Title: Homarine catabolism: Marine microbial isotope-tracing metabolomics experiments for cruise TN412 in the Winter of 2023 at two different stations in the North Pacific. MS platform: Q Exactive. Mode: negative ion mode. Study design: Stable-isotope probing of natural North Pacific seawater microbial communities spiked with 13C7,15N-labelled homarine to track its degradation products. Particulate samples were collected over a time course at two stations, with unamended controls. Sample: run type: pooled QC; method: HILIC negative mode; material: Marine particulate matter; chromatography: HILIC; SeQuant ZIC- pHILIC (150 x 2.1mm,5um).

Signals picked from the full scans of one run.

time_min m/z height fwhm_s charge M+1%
12.80 128.034 7.8e5 9 1 8
12.80 168.027 6.1e5 14 1 9
12.80 147.042 5.6e5 10 1 18
12.80 151.062 4.9e5 11 - -
12.80 315.081 2.6e5 8 - -
12.83 61.987 2.5e6 13 - -
12.83 122.967 2.9e5 4 - -
12.88 106.040 3.3e5 4 - -
12.91 80.964 4.2e5 202 - -
12.94 116.928 5.5e5 30 - -
12.97 317.055 4.9e5 11 - -
13.05 132.029 1.0e6 9 1 7
13.15 116.928 6.1e5 15 - -
13.27 106.040 3.5e5 5 - -
13.37 117.018 4.3e5 5 - -
13.43 61.987 1.3e6 20 - -
13.43 117.018 7.4e5 5 1 4
13.43 147.029 4.0e5 18 - -
13.53 90.970 5.4e5 67 - -
13.58 133.013 1.7e6 9 1 5
13.62 61.987 1.4e6 4 - -
13.81 61.001 3.5e5 6 - -
13.95 175.024 5.8e5 8 1 6
13.97 103.003 3.0e5 9 - -
13.97 179.056 2.9e5 11 1 11
14.10 133.013 1.9e6 9 1 6
14.10 165.019 8.5e5 8 1 9
14.13 90.970 5.8e5 14 - -
14.21 156.942 2.5e5 126 - -
14.25 61.987 1.2e6 9 - -
14.38 90.970 5.5e5 16 - -
14.39 61.987 1.3e6 8 - -
14.52 103.998 6.8e5 40 - -
14.52 90.970 5.6e5 15 - -
14.60 61.987 1.2e6 12 - -
14.68 61.987 1.2e6 5 - -
14.82 90.970 5.5e5 13 - -
14.94 61.987 1.2e6 16 - -
14.94 90.970 4.5e5 6 - -
14.99 116.928 1.0e6 107 - -
14.99 118.941 6.2e5 5 - -
15.02 97.958 4.2e5 4 - -
15.02 196.885 2.6e5 5 - -
15.08 61.115 3.3e5 5 - -
15.10 97.958 7.7e6 5 - -
15.10 195.927 2.7e6 15 - -
15.10 96.941 1.8e6 14 - -
15.11 176.916 1.6e6 16 - -
15.11 97.206 9.4e5 16 - -
15.13 96.959 1.1e9 16 1 0
15.13 96.713 8.8e5 9 - -
15.13 81.952 5.6e5 16 - -
15.14 194.927 1.6e8 16 1 0
15.14 97.958 8.8e6 6 - -
15.16 79.956 5.1e6 16 - -
15.16 96.942 1.9e6 20 - -
15.17 292.895 1.6e6 8 - -
15.17 80.964 6.8e5 23 - -
15.19 96.908 4.3e5 5 - -
15.20 61.115 3.1e5 16 - -
15.22 174.937 4.5e5 23 - -
15.23 61.996 1.0e6 35 - -
15.23 61.001 7.6e5 18 - -
15.23 95.951 3.6e5 9 - -
15.25 96.713 9.0e5 7 - -
15.32 96.977 1.0e6 6 - -
15.34 61.001 7.1e5 11 - -
15.36 62.996 5.8e6 813 - -
15.36 96.713 3.6e5 7 - -
15.39 330.842 2.5e5 34 - -
15.40 61.995 8.4e6 94 - -
15.40 96.977 6.7e5 6 - -
15.47 255.233 2.6e5 87 - -
15.49 106.040 6.7e5 9 - -
15.52 107.035 3.7e5 7 - -
15.52 96.942 2.6e5 4 - -
15.53 61.001 6.2e5 37 - -
15.57 314.877 3.4e5 17 - -
15.58 88.987 3.6e6 13 - -
15.58 196.885 2.9e5 53 - -
15.60 216.909 1.4e6 33 - -
15.60 61.001 3.7e5 6 - -
15.66 61.987 8.8e5 12 - -
15.66 94.980 6.8e5 23 - -
15.73 109.040 2.8e5 19 - -
15.74 61.987 9.4e5 7 - -
15.74 83.024 2.9e5 19 - -
15.76 336.859 2.6e5 35 - -
15.92 106.040 5.5e5 5 - -
16.01 175.024 3.5e5 11 1 10
16.07 118.941 7.6e5 66 - -
16.14 61.987 8.4e5 5 - -
16.14 90.970 3.9e5 41 - -
16.15 94.992 3.3e5 34 - -
16.20 106.040 1.1e6 13 1 4
16.20 109.040 2.8e5 13 - -
16.22 94.980 6.6e5 14 - -
16.25 61.987 9.5e5 12 - -
16.27 94.992 3.8e5 4 - -
16.27 61.001 2.6e5 13 - -
16.28 94.979 6.9e5 10 - -
16.46 106.040 9.8e5 10 1 6
16.59 61.987 1.0e6 20 - -
16.66 94.980 6.8e5 39 - -
16.85 96.959 8.4e7 4 - -
16.85 248.973 3.1e7 4 1 2
16.85 194.927 6.7e6 4 - -
16.85 118.941 5.7e6 4 - -
16.85 61.987 5.0e6 3 - -
16.85 98.955 3.8e6 4 - -
16.85 216.909 2.0e6 4 - -
16.85 134.915 1.0e6 4 - -
16.85 158.934 8.2e5 4 - -
16.85 97.958 7.0e5 6 - -
16.85 134.894 6.9e5 4 - -
16.85 98.963 5.5e5 4 - -
16.85 95.951 4.3e5 4 - -
16.85 80.916 4.2e5 4 - -
16.85 100.985 4.2e5 4 - -
16.85 238.891 3.5e5 4 - -
16.85 336.859 3.4e5 3 - -
16.85 174.908 3.2e5 4 - -
16.85 78.918 3.1e5 4 - -
16.85 196.885 2.8e5 6 - -
16.85 224.906 2.6e5 4 - -
16.88 106.040 9.9e5 4 - -
16.88 83.024 3.6e5 4 - -
16.88 109.040 2.6e5 4 - -
16.91 61.987 1.2e6 16 - -
17.03 90.970 4.7e5 50 - -
17.09 106.040 1.0e6 4 - -
17.09 107.035 2.7e5 14 - -
17.26 106.040 9.3e5 11 - -
17.26 94.979 6.3e5 12 - -
17.27 61.987 9.3e5 10 - -
17.46 90.970 5.0e5 24 - -
17.48 166.054 2.9e5 299 - -
17.54 61.987 9.7e5 9 - -
17.54 209.009 5.3e5 10 1 13
17.58 94.980 6.8e5 32 - -
17.75 61.987 9.1e5 14 - -
17.77 106.040 7.1e5 7 - -
17.77 90.970 5.0e5 33 - -
17.78 116.928 2.4e6 25 - -
17.78 117.928 2.6e5 30 - -
17.86 61.987 8.5e5 11 - -
17.99 94.979 5.4e5 4 - -
18.07 106.040 7.0e5 4 - -
18.12 61.987 9.0e5 8 - -
18.12 112.936 2.8e5 13 - -
18.20 61.987 9.2e5 24 - -
18.23 94.979 5.6e5 14 - -
18.26 106.040 5.6e5 8 - -
18.36 90.970 5.0e5 21 - -
18.58 106.040 8.1e5 8 1 6
18.60 90.970 5.2e5 12 - -
18.61 94.979 5.7e5 57 - -
18.69 90.970 5.2e5 21 - -
18.74 61.987 8.0e5 5 - -
18.88 106.040 9.4e5 5 - -
18.90 135.944 4.6e5 24 1 5
18.93 106.040 1.6e6 3 1 6
18.93 83.024 5.2e5 8 - -
18.93 109.040 5.1e5 7 - -
18.93 107.035 4.5e5 7 - -
18.93 91.029 3.1e5 8 - -
18.93 68.013 2.8e5 5 - -
18.93 132.056 2.6e5 8 - -
19.03 90.970 5.0e5 20 - -
19.07 80.964 4.5e5 107 - -
19.09 106.040 1.1e6 6 - -
19.11 135.944 6.4e5 62 - -
19.12 109.040 3.0e5 9 - -
19.14 118.941 6.5e5 8 - -
19.15 61.987 8.6e5 22 - -
19.20 238.892 4.6e6 12 - -
19.20 96.959 7.2e5 60 - -
19.20 260.874 6.1e5 15 - -
19.20 158.925 5.2e5 13 - -
19.20 61.001 4.6e5 113 - -
19.20 280.861 4.5e5 14 - -
19.22 118.941 6.6e5 9 - -
19.28 61.987 8.4e5 6 - -
19.39 61.987 7.9e5 8 - -
19.42 90.970 4.9e5 15 - -
19.60 94.979 5.0e5 28 - -
19.61 61.987 7.8e5 6 - -
19.64 90.970 5.2e5 35 - -
19.73 61.987 7.2e5 7 - -
19.76 106.040 4.8e5 5 - -
19.84 61.987 8.3e5 13 - -
19.98 94.979 4.4e5 34 - -
19.98 106.040 3.4e5 4 - -
20.08 61.987 7.1e5 8 - -
20.12 61.987 7.5e5 8 - -
20.20 96.959 4.7e5 40 - -
20.31 90.970 5.0e5 22 - -
20.31 96.959 3.9e5 51 - -
20.69 94.979 4.4e5 25 - -
20.72 61.987 7.5e5 28 - -
20.82 135.944 6.0e5 21 - -
21.12 90.970 5.7e5 29 - -
21.14 61.987 7.1e5 11 - -
21.17 135.944 6.7e5 109 - -
21.17 94.979 4.4e5 67 - -
21.26 137.940 2.8e5 135 - -
21.29 61.987 7.0e5 9 - -
21.31 80.964 4.7e5 65 - -
21.36 106.040 1.0e6 13 - -
21.36 107.035 3.2e5 12 - -
21.39 61.001 4.1e5 45 - -
21.39 109.040 3.8e5 13 - -
21.41 83.024 3.3e5 22 - -
21.42 90.970 5.6e5 13 - -
21.42 80.964 4.0e5 124 - -
21.63 61.987 6.8e5 4 - -
21.66 90.970 4.9e5 7 - -
21.80 90.970 5.2e5 7 - -
21.83 61.987 7.2e5 32 - -
21.85 90.970 5.5e5 11 - -
21.99 90.970 5.2e5 7 - -
22.12 94.979 4.0e5 65 - -
22.23 61.987 6.8e5 20 - -
22.23 90.970 5.0e5 13 - -
22.48 83.024 7.2e5 5 - -
22.48 91.029 4.9e5 5 - -
22.50 106.040 2.6e6 5 1 5
22.50 109.040 7.3e5 5 - -
22.50 107.035 6.3e5 5 1 7
22.50 132.056 4.2e5 5 - -
22.50 68.013 3.7e5 5 - -
22.50 148.051 2.8e5 5 - -
22.64 61.987 6.3e5 9 - -
22.80 106.040 2.2e6 16 - -
22.80 109.040 8.4e5 16 1 5
22.80 107.035 5.9e5 17 - -
22.80 91.029 5.5e5 16 - -
22.80 132.056 4.2e5 13 - -
22.80 92.024 2.7e5 16 - -
22.80 122.035 2.5e5 12 - -
22.83 90.970 5.8e5 12 - -
23.04 61.987 4.5e5 8 - -
23.13 106.040 8.2e5 10 - -
23.15 61.987 4.1e5 5 - -
23.21 90.970 8.7e5 23 - -
23.21 156.942 2.6e5 64 - -
23.23 94.992 2.6e6 262 - -
23.25 61.987 4.0e5 4 - -
23.28 90.970 8.2e5 22 - -
23.33 122.035 3.2e5 13 - -
23.42 92.024 5.0e5 7 - -
23.55 82.029 4.8e5 15 - -
23.57 120.971 3.8e5 185 - -
23.61 107.024 5.4e5 21 - -
23.63 100.985 7.6e5 11 - -
23.69 61.987 5.4e5 6 - -
23.69 132.056 5.0e5 23 - -
23.69 94.979 4.2e5 113 - -
23.72 90.970 4.5e5 10 - -
23.72 97.040 3.3e5 22 - -
23.77 122.035 1.1e6 12 - -
23.77 149.046 2.6e5 20 - -
23.79 136.051 1.0e6 18 1 9
23.83 162.067 2.5e5 27 - -
23.85 106.040 3.8e6 31 1 6
23.85 119.024 4.4e5 19 - -
23.85 133.051 2.9e5 31 - -
23.85 131.035 2.8e5 33 - -
23.86 166.061 2.7e5 29 - -
23.88 109.040 3.4e6 33 - -
23.88 98.024 1.2e6 25 - -
23.88 124.051 5.0e5 26 - -
23.88 123.055 3.1e5 22 - -
23.88 84.008 2.8e5 13 - -
23.89 83.024 4.3e6 21 - -
23.89 65.013 1.3e6 24 - -
23.89 92.024 1.2e6 28 - -
23.89 107.035 1.2e6 24 - -
23.89 136.051 1.2e6 16 - -
23.89 82.029 9.9e5 31 - -
23.89 134.035 9.1e5 43 - -
23.89 108.019 7.8e5 26 - -
23.89 66.009 7.5e5 13 - -
23.89 132.056 7.0e5 17 - -
23.89 137.035 6.1e5 18 - -
23.89 175.062 4.2e5 30 - -
23.89 139.050 3.7e5 26 - -
23.89 118.040 3.6e5 24 - -
23.89 90.009 3.5e5 39 - -
23.89 121.051 3.1e5 52 - -
23.89 130.040 3.1e5 41 - -
23.89 98.035 3.0e5 22 - -
23.89 114.019 2.7e5 20 - -
23.89 72.992 2.7e5 26 - -
23.89 187.062 2.6e5 13 - -
23.91 127.050 2.6e5 27 - -
23.96 80.964 5.8e5 36 - -
23.97 111.055 4.0e5 57 - -
23.97 160.051 2.6e5 20 - -
24.00 80.011 2.0e6 41 - -
24.00 82.040 3.6e5 27 - -
24.00 61.115 2.9e5 21 - -
24.03 67.029 3.2e5 20 - -
24.03 110.024 2.5e5 11 - -
24.05 86.024 9.4e5 28 - -
24.05 119.024 5.0e5 19 - -
24.05 120.019 4.1e5 3 - -
24.05 120.056 3.8e5 19 - -
24.05 157.123 2.9e5 29 - -
24.06 138.066 2.8e5 25 - -
24.08 145.983 6.8e5 40 - -
24.08 213.073 2.6e5 4 - -
24.09 123.970 4.3e5 8 - -
24.09 369.386 2.5e5 6 - -
24.11 166.957 1.2e7 44 1 3
24.11 272.922 3.7e6 38 - -
24.11 96.987 3.4e6 15 - -
24.11 164.964 8.9e5 38 - -
24.11 61.001 7.3e5 29 - -
24.11 473.860 4.5e5 10 - -
24.11 838.391 4.3e5 14 - -
24.11 102.989 3.8e5 14 - -
24.12 246.943 8.0e5 29 - -
24.12 717.446 5.1e5 7 - -
24.12 462.869 4.6e5 26 - -
24.14 202.952 2.7e6 37 - -
24.14 621.815 1.5e6 25 - -
24.14 568.833 1.3e6 23 - -
24.14 527.331 7.3e5 23 - -
24.14 269.928 6.0e5 32 - -
24.15 495.842 9.1e5 24 - -
24.15 100.001 8.6e5 24 - -
24.15 716.789 8.1e5 25 - -
24.15 480.854 5.4e5 30 - -
24.15 538.334 3.0e5 6 - -
24.16 162.959 7.2e7 40 1 1
24.16 484.851 4.3e6 32 - -
24.16 560.316 2.5e6 20 - -
24.16 590.815 2.2e6 21 - -
24.16 707.771 1.6e6 21 - -
24.16 230.936 1.4e6 33 - -
24.16 610.824 1.1e6 19 - -
24.16 739.761 1.1e6 13 - -
24.16 825.228 9.8e5 6 - -
24.16 296.908 9.4e5 33 - -
24.16 84.990 7.3e5 31 - -
24.16 769.771 7.1e5 18 - -
24.16 548.827 6.8e5 27 - -
24.16 190.943 5.2e5 35 - -
24.16 790.072 4.1e5 10 - -
24.16 641.825 3.3e5 10 - -
24.18 268.925 1.9e7 35 - -
24.18 184.967 5.9e6 40 - -
24.18 348.888 2.8e6 24 - -
24.18 772.747 8.6e5 17 - -
24.18 754.752 7.8e5 13 - -
24.18 746.756 6.2e5 21 - -
24.18 527.831 6.2e5 14 - -
24.18 705.798 6.0e5 18 - -
24.18 878.711 3.4e5 12 - -
24.19 402.885 7.0e5 23 - -
24.19 788.090 4.8e5 11 - -
24.19 270.929 4.7e5 33 - -
24.19 816.084 3.5e5 13 - -
24.21 454.353 8.0e5 26 - -
24.21 689.453 6.2e5 22 - -
24.21 652.817 5.9e5 16 - -
24.21 724.774 5.3e5 23 - -
24.21 114.019 3.7e5 10 - -
24.21 72.992 3.5e5 48 - -
24.21 162.067 2.6e5 10 - -
24.22 100.985 2.5e7 35 1 1
24.22 401.370 5.0e6 26 - -
24.22 335.900 2.5e6 31 - -
24.22 547.829 9.3e5 19 - -
24.22 758.752 8.8e5 21 - -
24.22 362.892 7.7e5 32 - -
24.22 697.108 6.8e5 10 - -
24.22 747.789 5.1e5 24 - -
24.22 795.417 4.4e5 13 - -
24.22 277.925 4.1e5 28 - -
24.22 750.762 3.3e5 7 - -
24.22 227.031 2.9e5 21 - -
24.22 120.971 2.8e5 5 - -
24.24 347.886 4.6e7 29 - -
24.24 612.797 3.3e7 26 1 8
24.24 314.900 5.8e6 28 - -
24.24 83.024 4.4e6 14 - -
24.24 719.263 2.2e6 13 2 84
24.24 389.877 1.5e6 24 - -
24.24 295.405 1.5e6 27 - -
24.24 507.836 1.3e6 27 - -
24.24 537.833 1.2e6 24 - -
24.24 813.735 1.1e6 20 - -
24.24 420.864 8.7e5 21 - -
24.24 189.942 8.4e5 34 - -
24.24 704.108 8.2e5 13 - -
24.24 431.869 8.1e5 21 - -
24.24 792.242 7.5e5 21 2 92
24.24 789.740 7.4e5 12 - -
